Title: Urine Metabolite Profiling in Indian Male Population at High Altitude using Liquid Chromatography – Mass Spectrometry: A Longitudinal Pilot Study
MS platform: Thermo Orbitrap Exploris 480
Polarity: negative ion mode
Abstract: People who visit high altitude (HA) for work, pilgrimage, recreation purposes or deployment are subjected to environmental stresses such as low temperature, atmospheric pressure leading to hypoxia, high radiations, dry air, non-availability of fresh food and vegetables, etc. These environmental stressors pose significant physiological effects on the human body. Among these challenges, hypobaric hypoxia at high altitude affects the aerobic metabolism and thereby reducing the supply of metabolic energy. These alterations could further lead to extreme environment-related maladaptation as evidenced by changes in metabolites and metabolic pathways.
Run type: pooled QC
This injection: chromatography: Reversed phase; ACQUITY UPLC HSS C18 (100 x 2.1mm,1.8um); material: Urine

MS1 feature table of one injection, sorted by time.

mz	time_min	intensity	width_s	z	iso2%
675.1946	5.50	1.4e7	7	1	-
715.2437	5.50	1.1e7	5	1	21
727.2075	5.50	9.7e6	5	1	19
222.0401	5.50	7.6e6	5	-	-
163.0396	5.50	7.4e6	7	-	-
202.0538	5.50	7.3e6	5	-	-
457.1134	5.50	7.2e6	4	-	-
670.1225	5.50	6.9e6	4	-	-
181.0501	5.50	6.0e6	7	-	-
359.0973	5.50	5.9e6	5	-	-
419.1547	5.50	5.6e6	11	1	-
552.0803	5.50	3.9e6	5	-	-
562.1221	5.50	3.9e6	9	-	-
399.0920	5.50	3.7e6	7	-	-
165.0552	5.50	3.3e6	6	-	-
771.2701	5.50	3.3e6	6	-	-
361.0158	5.50	2.9e6	4	-	-
635.1632	5.50	2.6e6	12	-	-
759.2696	5.50	2.5e6	13	-	-
357.0816	5.52	1.9e7	4	-	-
194.0453	5.52	1.3e7	5	-	-
248.0955	5.52	1.3e7	6	-	-
399.1286	5.52	1.2e7	5	-	-
379.1598	5.52	9.6e6	7	1	-
223.0605	5.52	9.1e6	5	-	-
572.1428	5.52	8.9e6	12	1	-
220.0609	5.52	7.1e6	5	-	-
435.1404	5.52	6.5e6	6	-	-
249.0067	5.52	4.9e6	6	-	-
187.0971	5.52	4.5e6	30	-	-
117.0556	5.52	4.3e6	69	-	-
262.0747	5.52	3.8e6	8	-	-
305.0329	5.52	3.7e6	5	-	-
285.1447	5.52	3.5e6	6	-	-
292.0855	5.52	3.4e6	6	-	-
150.0557	5.52	3.2e6	5	-	-
731.2391	5.52	3.1e6	6	-	-
290.1059	5.52	2.7e6	9	-	-
137.0605	5.52	2.4e6	6	-	-
326.0873	5.54	1.2e7	4	-	-
